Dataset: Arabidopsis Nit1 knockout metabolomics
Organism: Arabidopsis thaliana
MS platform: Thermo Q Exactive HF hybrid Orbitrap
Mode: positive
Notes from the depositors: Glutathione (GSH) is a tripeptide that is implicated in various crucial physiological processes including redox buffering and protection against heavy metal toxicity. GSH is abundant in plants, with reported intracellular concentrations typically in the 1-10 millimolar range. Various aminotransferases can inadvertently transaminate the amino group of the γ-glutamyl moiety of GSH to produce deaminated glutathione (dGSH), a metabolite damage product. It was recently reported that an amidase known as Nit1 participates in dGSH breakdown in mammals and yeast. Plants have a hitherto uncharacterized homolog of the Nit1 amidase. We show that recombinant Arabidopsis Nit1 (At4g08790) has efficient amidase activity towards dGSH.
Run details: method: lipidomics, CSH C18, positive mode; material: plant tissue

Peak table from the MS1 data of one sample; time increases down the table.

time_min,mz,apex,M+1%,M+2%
0.45,145.076,3.5e5,-,-
0.45,203.139,3.5e5,-,-
0.45,213.091,3.5e5,-,-
0.45,397.126,3.2e5,-,-
0.45,455.168,3.2e5,-,-
0.45,359.147,3.2e5,-,-
0.45,398.167,3.1e5,-,-
0.45,375.142,3.0e5,-,-
0.45,265.084,2.9e5,-,-
0.45,388.161,2.9e5,-,-
0.45,269.079,2.9e5,-,-
0.46,335.160,3.0e6,20,-
0.46,404.228,2.0e6,16,-
0.46,221.092,1.8e6,-,-
0.46,464.213,1.8e6,-,-
0.46,409.184,1.8e6,25,-
0.46,172.133,1.7e6,-,-
0.46,610.214,1.6e6,36,-
0.46,829.233,1.6e6,-,-
0.46,188.110,1.5e6,-,-
0.46,371.147,1.4e6,19,-
0.46,504.281,1.4e6,28,-
0.46,543.314,1.2e6,-,-
0.46,239.092,1.2e6,-,-
0.46,191.143,1.2e6,-,-
0.46,387.202,1.2e6,-,-
0.46,302.160,1.1e6,-,-
0.46,209.154,1.0e6,-,-
0.46,542.237,9.9e5,-,-
0.46,225.149,9.9e5,-,-
0.46,432.259,9.0e5,-,-
0.46,557.273,8.2e5,-,-
0.46,538.133,8.2e5,-,-
0.46,808.303,7.9e5,51,-
0.46,371.207,7.7e5,-,-
0.46,638.245,7.6e5,-,-
0.46,133.101,7.5e5,-,-
0.46,182.081,7.3e5,-,-
0.46,406.208,7.2e5,-,-
0.46,503.322,6.9e5,-,-
0.46,209.117,6.7e5,-,-
0.46,323.258,6.4e5,-,-
0.46,285.110,6.3e5,-,-
0.46,223.133,6.2e5,-,-
0.46,423.142,6.1e5,-,-
0.46,573.269,5.9e5,-,-
0.46,333.132,5.9e5,-,-
0.46,427.137,5.8e5,-,-
0.46,427.174,5.5e5,-,-
0.46,416.264,5.4e5,-,-
0.46,237.112,5.3e5,-,-
0.46,137.096,5.1e5,-,-
0.46,365.171,5.1e5,-,-
0.46,183.102,5.0e5,-,-
0.46,180.102,4.8e5,-,-
0.46,170.118,4.8e5,-,-
0.46,305.248,4.5e5,-,-
0.46,418.208,4.4e5,-,-
0.46,535.181,4.3e5,-,-
0.46,566.310,4.2e5,-,-
0.46,350.218,4.2e5,-,-
0.46,241.144,4.2e5,-,-
0.46,298.186,4.1e5,-,-
0.46,415.245,4.1e5,-,-
0.46,351.155,4.1e5,-,-
0.46,831.235,4.0e5,-,-
0.46,192.066,4.0e5,-,-
0.46,323.124,3.9e5,-,-
0.46,584.320,3.8e5,-,-
0.46,813.259,3.8e5,-,-
0.46,267.123,3.7e5,-,-
0.46,169.122,3.6e5,-,-
0.46,215.128,3.5e5,-,-
0.46,299.090,3.4e5,-,-
0.46,467.169,3.4e5,-,-
0.46,401.122,3.4e5,-,-
0.46,188.128,3.3e5,-,-
0.46,257.102,3.3e5,-,-
0.46,369.191,3.2e5,-,-
0.46,149.096,3.1e5,-,-
0.46,420.223,3.1e5,-,-
0.46,307.262,3.0e5,-,-
0.46,453.153,2.9e5,-,-
0.46,194.117,2.9e5,-,-
0.46,133.076,3.2e6,-,-
0.46,235.181,1.7e6,-,-
0.46,374.064,1.3e6,20,-
0.46,164.020,1.2e6,-,-
0.46,215.992,8.2e5,-,-
0.46,438.234,7.9e5,-,-
0.46,229.144,7.5e5,-,-
0.46,336.108,6.6e5,-,-
0.46,198.149,4.5e5,-,-
0.46,231.123,4.4e5,-,-
0.46,240.082,4.3e5,-,-
0.46,381.166,3.9e5,-,-
0.46,167.107,3.8e5,-,-
0.46,413.231,3.8e5,-,-
0.46,225.112,3.1e5,-,-
0.46,135.117,2.9e5,-,-
0.47,258.134,2.5e6,14,-
0.47,223.093,2.2e6,-,-
0.47,279.063,1.2e6,-,-
0.47,286.165,1.2e6,-,-
0.47,179.035,6.0e5,-,-
0.47,147.092,5.9e5,-,-
0.47,144.982,5.8e5,-,-
0.47,272.149,4.7e5,-,-
0.47,242.139,4.2e5,-,-
0.47,300.181,3.6e5,-,-
0.47,328.176,2.9e5,-,-
0.48,203.121,2.2e6,22,-
0.48,236.113,9.6e5,-,-
0.48,266.125,6.6e5,-,-
0.48,179.107,6.6e5,-,-
0.48,149.117,5.4e5,-,-
0.48,218.121,5.2e5,-,-
0.48,236.092,5.1e5,-,-
0.48,284.149,3.6e5,-,-
0.48,298.165,3.6e5,-,-
0.48,159.065,3.3e5,-,-
0.48,299.126,3.2e5,-,-
0.48,221.117,3.0e5,-,-
0.48,239.128,3.1e6,13,-
0.48,256.155,1.5e6,-,-
0.48,284.186,1.4e6,16,-
0.48,277.084,1.2e6,-,-
0.48,242.175,1.2e6,-,-
0.48,152.071,1.1e6,-,-
0.48,217.107,8.4e5,-,-
0.48,180.066,8.1e5,-,-
0.48,212.165,7.3e5,-,-
0.48,251.186,6.3e5,-,-
0.48,443.168,6.1e5,-,-
0.48,230.175,5.5e5,-,-
0.48,216.160,4.1e5,-,-
0.48,146.980,4.0e5,-,-
0.48,312.181,3.7e5,-,-
0.48,235.073,3.4e5,-,-
0.48,268.155,3.3e5,-,-
0.48,253.144,3.1e5,-,-
0.48,238.121,2.9e5,-,-
0.49,209.201,2.7e6,-,-
0.49,216.196,1.7e6,-,-
0.49,200.165,1.5e6,13,-
0.49,327.121,3.5e5,-,-
0.49,314.196,3.0e5,-,-
0.50,181.122,8.9e5,14,-
0.50,183.078,7.6e5,-,-
0.50,168.102,5.9e5,-,-
0.50,270.170,4.2e5,-,-
0.50,267.159,3.1e5,-,-
0.50,282.170,2.9e5,-,-
0.50,306.191,2.9e5,-,-
0.51,213.160,2.2e6,-,-
0.51,207.159,1.5e6,-,-
0.51,289.249,1.2e6,-,-
0.51,206.067,6.5e5,-,-
0.51,154.123,5.7e5,-,-
0.51,224.186,4.0e5,-,-
0.51,265.144,3.6e5,-,-
0.51,266.173,3.3e5,-,-
0.51,273.185,3.2e5,-,-
0.52,227.128,9.6e5,-,-
0.52,195.102,6.0e5,-,-
0.52,246.170,5.8e5,-,-
0.52,214.180,5.1e5,18,-
0.52,211.133,4.5e5,-,-
0.52,230.212,7.6e5,-,-
0.53,125.986,1.1e6,-,-
0.53,237.149,4.8e5,20,-
0.53,649.411,4.0e5,36,-
0.53,264.233,3.9e5,-,-
0.54,220.083,3.7e6,9,-
0.54,158.097,1.2e6,-,-
0.54,225.196,6.5e5,-,-
0.54,255.944,4.3e5,-,-
0.54,336.202,4.1e5,-,-
0.55,256.170,1.2e6,-,-
0.55,214.917,5.2e5,-,-
0.55,232.929,3.1e5,-,-
0.56,273.254,2.6e6,19,-
0.56,130.159,2.5e6,-,-
0.56,266.152,2.1e6,12,7
0.56,292.264,1.9e6,21,-
0.56,193.159,7.7e5,13,-
0.56,211.170,7.4e5,16,-
0.56,175.148,3.7e5,-,-
0.56,219.174,3.5e5,-,-
0.57,250.178,2.5e6,16,-
0.57,187.127,1.9e6,9,-
0.57,407.258,4.1e5,33,-
0.57,173.165,4.0e5,-,-
0.57,190.127,3.6e5,-,-
0.57,233.175,3.6e5,-,-
0.58,125.986,7.8e5,-,-
0.58,321.204,5.1e5,-,-
0.58,299.201,3.5e5,43,-
0.58,340.249,3.3e5,-,-
0.58,292.176,3.0e5,-,-
0.58,481.278,5.2e5,-,-
0.58,441.285,3.9e5,-,-
0.58,256.080,3.2e5,-,-
0.59,291.196,1.7e6,21,-
0.59,279.094,9.4e5,-,-
0.59,337.199,4.4e5,-,-
0.59,336.254,4.1e5,-,-
0.60,181.122,1.0e6,-,-
0.60,307.206,4.2e5,-,-
0.60,272.222,3.2e5,-,-
0.62,192.139,7.8e5,-,-
0.62,191.164,4.0e5,-,-
0.62,282.905,3.5e5,-,-
0.63,317.211,3.6e5,22,-
0.65,257.190,1.5e6,16,-
0.65,340.249,1.4e6,18,-
0.65,368.280,5.6e5,24,-
0.65,329.006,4.2e5,-,-
0.65,158.154,4.1e5,-,-
0.65,327.008,3.8e5,-,-
0.65,345.204,3.8e5,-,-
0.65,361.178,2.9e5,-,-
0.65,225.196,3.3e6,13,-
0.65,275.201,2.7e6,18,-
0.65,125.986,7.6e5,-,-
0.66,1049.327,2.3e6,24,-
0.66,1049.076,1.7e6,102,-
0.66,1049.828,1.2e6,-,-
0.66,1048.825,7.8e5,-,-
0.67,1052.830,4.7e5,76,-
0.68,1052.580,3.7e5,111,-
0.69,271.144,8.0e5,-,-
0.69,271.170,6.9e5,-,-
0.69,453.168,6.3e5,-,-
0.69,437.194,5.6e5,-,-
0.69,502.317,3.0e5,-,-
0.69,419.241,2.9e5,-,-
0.69,172.170,5.3e5,-,-
0.69,247.079,2.9e5,-,-
0.70,256.227,5.3e5,17,-
0.71,275.201,5.8e5,-,-
0.71,359.183,3.7e5,-,-
0.71,209.154,3.4e5,-,-
0.73,428.385,1.2e6,-,-
0.73,343.227,1.1e6,24,-
0.73,363.262,7.8e5,-,-
0.74,214.252,2.1e6,-,-
0.74,253.180,3.4e5,-,-
0.75,509.273,1.6e6,-,-
0.75,227.201,6.7e5,-,-
0.75,357.148,3.3e5,-,-
0.76,130.159,2.5e6,-,-
0.76,293.211,1.8e6,-,-
0.76,507.229,1.4e6,-,-
0.76,1045.077,1.1e6,104,-
0.76,1045.328,1.1e6,76,-
0.76,301.217,9.2e5,-,-
0.76,373.253,8.2e5,-,-
0.76,181.122,7.6e5,-,-
0.76,213.149,7.6e5,-,-
0.76,690.435,7.1e5,43,-
0.76,391.264,7.1e5,-,-
0.76,276.199,5.6e5,-,-
0.76,688.420,5.3e5,-,-
0.76,283.206,5.1e5,-,-
0.76,316.285,4.4e5,-,-
0.76,1044.826,3.8e5,-,-
0.76,1048.580,3.4e5,-,-
0.76,245.117,3.4e5,-,-
0.76,219.175,3.3e5,-,-
0.76,615.405,3.2e5,37,-
0.76,237.185,3.1e5,-,-
0.76,313.237,3.0e5,-,-
0.76,350.255,9.9e5,19,10
0.77,125.986,6.7e5,-,-
0.79,331.217,4.2e5,36,-
0.81,152.947,3.0e5,-,-
0.84,293.211,3.5e5,-,-
0.86,518.325,6.3e5,-,-
0.88,599.410,2.7e6,46,10
0.88,279.102,6.8e5,21,-
0.88,221.117,5.1e5,16,-
0.88,277.180,3.6e5,-,-
0.88,294.207,3.5e5,7,-
0.88,322.238,3.4e5,26,-
0.88,370.202,3.1e5,-,-
0.89,391.263,4.7e5,30,-
0.90,373.253,4.4e5,30,-
0.91,325.144,3.0e5,11,-
0.95,327.232,1.1e6,25,-
0.95,316.285,9.0e5,17,-
0.96,141.001,3.1e6,-,-
0.96,316.227,5.0e5,21,-
0.96,309.222,4.3e5,26,-
0.99,304.300,6.6e5,23,-
0.99,294.207,4.0e5,12,-
1.01,268.264,3.0e6,18,-
1.01,149.024,2.9e6,-,-
1.02,480.354,4.5e5,22,-
1.02,267.186,2.9e6,11,-
1.04,422.375,7.2e5,30,-
1.04,288.922,3.6e5,-,-
1.05,267.173,6.1e5,14,-
1.05,692.450,3.4e5,28,-
1.06,367.246,7.6e5,24,-
1.06,520.340,2.4e6,34,4
1.06,383.258,1.2e6,25,-
1.06,537.304,5.2e5,27,-
1.06,144.982,3.5e5,-,-
1.07,220.935,5.4e5,-,-
1.09,364.270,4.9e5,18,-
1.09,478.293,4.1e5,22,-
1.11,358.202,2.3e6,25,-
1.11,600.414,1.7e6,21,4
1.11,567.294,3.3e5,30,-
1.12,335.126,1.4e6,23,-
1.12,340.283,7.2e5,15,-
1.13,214.102,1.2e6,-,-
1.13,259.148,4.6e5,-,-
1.14,268.194,2.2e6,-,-
1.14,185.108,3.6e5,-,-
1.14,537.304,3.3e5,38,-
1.14,371.250,2.9e5,-,-
1.15,792.490,2.9e6,47,13
1.15,520.340,1.8e6,29,-
1.15,184.100,7.7e5,16,-
1.15,820.521,4.4e5,48,-
1.15,775.464,3.5e5,39,-
1.16,613.411,1.0e6,40,-
1.16,466.293,8.6e5,24,-
1.18,141.001,3.0e6,-,-
1.20,399.251,1.2e6,19,-
1.20,397.293,8.3e5,21,-
1.20,357.300,4.3e5,28,-
1.20,409.274,2.2e6,31,4
1.20,299.201,8.9e5,12,-
1.20,366.264,5.3e5,28,-
1.21,317.115,6.4e5,18,-
1.21,579.293,3.3e5,-,-
1.23,292.285,1.3e6,16,-
1.23,269.209,8.4e5,16,-
1.23,383.258,5.1e5,29,-
1.23,299.703,3.9e5,-,-
1.23,352.306,3.1e5,-,-
1.24,336.311,7.7e5,22,-
1.24,696.422,3.1e5,33,-
1.25,488.275,2.2e6,25,4
1.25,677.373,3.1e5,33,-
1.25,417.335,3.0e5,30,-
1.26,418.353,3.0e6,23,-
1.26,390.322,2.1e6,24,-
1.26,355.285,1.9e6,18,-
1.26,373.295,1.6e6,23,-
1.26,510.257,8.9e5,23,-
1.26,411.251,5.1e5,28,-
1.28,632.393,3.4e5,-,-
1.29,615.405,7.3e5,50,-
1.29,471.380,6.5e5,34,-
1.29,493.362,2.9e5,13,-
1.32,1045.829,3.1e6,5,-
1.32,1044.827,1.6e6,-,-
1.32,502.317,1.6e6,30,-
1.32,530.348,1.1e6,32,-
1.32,485.290,8.8e5,37,-
1.32,690.435,6.3e5,38,-
1.32,569.310,3.5e5,-,-
1.32,372.348,3.1e5,-,-
1.32,394.330,2.9e5,24,-
1.34,1049.333,6.6e5,21,-
1.34,663.372,4.3e5,-,-
1.35,1048.832,1.4e6,27,-
1.35,1048.581,1.1e6,116,-
1.35,1048.331,4.4e5,-,-
1.35,327.153,3.5e5,-,-
1.35,397.294,3.2e5,-,-
1.36,271.191,2.9e5,-,-
1.37,141.001,3.2e6,-,-
1.37,160.023,4.4e5,-,-
1.38,270.243,5.2e5,17,-
1.38,496.340,2.3e6,29,5
1.38,471.380,4.8e5,34,-
1.39,672.425,1.6e6,38,-
1.40,409.274,2.5e6,27,-
1.41,302.306,3.3e5,-,-
1.41,522.356,3.1e5,35,-
1.41,395.277,3.5e6,25,3
1.41,390.322,1.2e6,24,-
1.41,418.353,8.0e5,34,-
1.41,373.295,6.1e5,21,-
1.41,355.285,5.3e5,-,-
1.42,784.477,1.6e6,48,11
1.42,454.293,5.1e5,21,-
1.45,149.024,3.8e6,-,-
1.46,332.332,1.3e6,26,-
1.47,273.206,5.6e5,16,-
1.49,367.264,3.4e6,25,4
1.49,349.253,8.6e5,-,-
1.49,305.248,7.6e5,-,-
1.50,300.290,6.5e5,16,-
1.51,375.322,4.2e5,20,-
